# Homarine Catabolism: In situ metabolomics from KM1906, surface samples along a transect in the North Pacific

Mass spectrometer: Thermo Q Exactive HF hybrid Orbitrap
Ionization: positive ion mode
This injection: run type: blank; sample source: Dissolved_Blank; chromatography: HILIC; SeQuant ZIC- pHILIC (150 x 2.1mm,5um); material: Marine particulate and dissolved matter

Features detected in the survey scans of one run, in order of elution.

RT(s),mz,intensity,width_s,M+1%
394,117.066,1.5e4,26,-
394,114.055,1.4e4,12,-
395,155.118,2.2e4,76,-
395,230.175,1.8e4,43,-
395,537.166,1.5e4,9,-
396,190.964,2.5e4,29,-
396,160.023,2.3e4,39,-
396,142.004,1.8e4,79,-
396,138.091,1.6e4,14,-
396,216.159,1.5e4,13,-
397,141.034,3.2e4,33,-
397,482.405,1.8e4,9,-
397,265.177,1.5e4,18,-
398,188.966,3.0e4,28,-
398,242.045,2.0e4,32,-
398,230.085,1.7e4,21,-
400,140.034,5.7e4,34,-
400,246.243,1.7e4,17,-
400,117.139,1.6e4,7,-
400,190.061,1.5e4,17,-
401,269.057,2.4e4,24,-
401,98.091,2.3e4,12,-
402,285.973,2.1e4,13,-
402,230.917,1.5e4,6,-
403,140.054,2.6e4,21,-
403,109.065,1.8e4,35,-
403,304.176,1.5e4,9,-
403,217.061,4.0e4,48,-
403,121.040,2.7e4,26,-
405,179.045,2.9e4,29,-
405,144.102,2.9e4,22,-
405,129.139,1.7e4,19,-
406,93.070,1.6e4,14,-
407,287.007,6.3e4,22,-
407,245.981,4.8e4,19,-
407,124.039,2.9e4,14,-
407,147.080,2.6e4,29,-
407,457.069,1.8e4,23,-
408,166.086,1.6e4,25,-
411,401.887,2.0e4,72,-
412,162.112,6.0e4,27,-
412,250.086,2.8e4,26,-
412,98.090,2.2e4,9,-
412,239.966,1.6e4,18,-
413,256.165,3.3e4,69,-
413,128.071,1.8e4,13,-
414,216.159,1.6e4,14,-
414,229.199,1.5e4,6,-
415,126.092,2.0e4,68,-
415,139.112,1.6e4,31,-
416,336.326,6.8e4,25,19
416,71.069,2.2e4,72,-
416,160.097,1.7e4,12,-
417,76.076,2.0e4,25,-
417,122.071,1.8e4,25,-
417,65.027,1.7e4,7,-
417,105.070,1.5e4,10,-
417,185.154,1.5e4,26,-
417,204.066,2.6e4,26,-
417,178.050,2.4e4,19,-
417,144.081,2.4e4,31,-
417,219.040,2.3e4,21,-
417,126.128,2.0e4,18,-
417,334.310,1.8e4,6,-
417,366.373,1.7e4,8,-
417,97.051,1.6e4,4,-
417,73.040,1.5e4,13,-
417,319.055,1.5e4,45,-
418,110.060,2.6e4,21,-
418,399.891,2.3e4,57,-
418,208.181,2.2e4,53,-
418,340.348,2.0e4,7,-
418,438.379,1.9e4,62,-
418,211.097,1.9e4,20,-
418,275.175,1.5e4,9,-
419,183.169,2.0e4,68,-
419,182.045,1.9e4,15,-
419,156.102,1.7e4,15,-
419,493.328,1.5e4,8,-
420,139.018,5.2e4,46,-
420,186.149,2.5e4,26,-
420,99.038,2.1e4,17,-
420,230.085,1.6e4,12,-
420,195.040,1.5e4,8,-
421,119.053,8.1e4,20,-
421,71.050,2.0e4,21,-
421,183.149,1.9e4,77,-
421,136.076,1.8e4,59,-
421,251.985,1.7e4,84,-
421,142.996,1.5e4,10,-
422,99.025,2.2e4,21,-
422,316.188,2.2e4,34,-
422,88.022,1.6e4,8,-
423,75.094,2.5e4,62,-
423,251.223,2.5e4,40,-
423,212.165,2.2e4,14,-
423,168.158,2.0e4,19,-
423,552.871,1.8e4,16,-
424,115.076,2.7e4,19,-
424,170.154,2.3e4,5,-
424,230.916,2.1e4,12,-
424,388.211,1.9e4,7,-
424,154.086,1.9e4,70,-
424,190.069,1.8e4,6,-
424,82.066,1.8e4,23,-
424,185.154,1.7e4,6,-
424,216.123,1.7e4,25,-
425,112.051,4.9e4,33,-
425,244.118,2.8e4,16,-
425,98.060,2.2e4,10,-
425,124.112,1.9e4,26,-
425,116.045,1.9e4,16,-
426,222.112,3.1e4,17,-
426,179.064,2.8e4,12,-
426,295.079,2.0e4,5,-
426,343.154,1.8e4,7,-
426,244.263,1.8e4,5,-
426,130.065,1.5e4,22,-
427,242.223,2.7e4,16,-
427,113.071,2.6e4,19,-
427,445.165,2.4e4,20,-
427,141.091,2.2e4,61,-
427,258.040,1.9e4,18,-
427,113.060,1.8e4,7,-
427,194.997,1.6e4,8,-
427,105.070,1.5e4,5,-
428,261.121,8.1e4,185,-
428,136.022,7.8e4,47,-
428,243.207,3.0e4,20,-
428,165.139,2.4e4,43,-
428,188.128,2.3e4,17,-
428,193.134,1.9e4,7,-
428,132.121,1.8e4,10,-
429,124.039,2.7e4,19,-
429,168.946,2.2e4,23,-
429,104.107,1.9e4,56,-
429,227.212,1.5e4,9,-
429,195.122,3.1e4,35,-
429,191.128,2.8e4,17,-
429,97.065,2.8e4,26,-
429,180.057,2.1e4,21,-
429,123.041,1.9e4,30,-
430,474.894,4.3e4,36,-
430,178.123,2.5e4,21,-
430,162.984,2.0e4,37,-
430,63.064,2.0e4,26,-
431,229.072,4.6e4,33,-
431,112.040,2.6e4,27,-
431,145.995,2.6e4,7,-
431,265.177,2.3e4,21,-
432,68.050,2.4e4,14,-
433,313.996,5.5e4,120,-
433,147.080,3.6e4,4,-
433,107.967,3.6e4,21,-
434,73.077,6.2e4,279,-
434,335.978,5.4e4,70,-
434,101.108,4.2e4,8,-
434,84.058,3.4e4,12,-
434,109.076,2.9e4,33,-
435,294.076,7.7e4,33,-
435,148.097,6.9e4,20,-
435,125.107,6.5e4,153,-
435,178.986,4.3e4,13,-
435,206.140,4.2e4,43,-
435,248.163,3.2e4,14,-
436,101.071,4.6e4,14,-
436,90.916,4.2e4,15,-
436,148.034,3.1e4,29,-
436,399.891,2.6e4,7,-
437,164.092,4.7e4,11,-
437,257.153,4.6e4,58,-
437,234.185,3.9e4,153,-
438,174.055,5.2e4,22,-
438,193.095,4.3e4,22,-
438,88.051,3.6e4,43,-
439,424.263,4.6e4,98,-
439,112.087,4.3e4,35,-
439,136.051,3.7e4,20,-
439,300.885,3.5e4,18,-
439,104.968,2.9e4,16,-
440,100.937,8.2e4,20,-
440,354.098,4.5e4,15,-
440,213.093,3.5e4,19,-
440,106.948,2.9e4,11,-
440,329.280,6.5e4,21,-
440,186.953,4.1e4,31,-
440,150.964,2.9e4,22,-
440,101.060,2.5e4,10,-
441,256.264,6.1e4,20,-
441,136.994,5.2e4,18,-
441,199.127,4.3e4,5,-
441,304.248,3.4e4,7,-
441,148.112,3.1e4,35,-
442,222.149,6.9e4,11,-
442,227.304,6.7e4,27,-
442,116.034,5.5e4,24,-
442,86.097,5.2e4,60,-
442,355.368,4.1e4,12,-
442,101.071,3.9e4,7,-
442,172.097,3.5e4,25,-
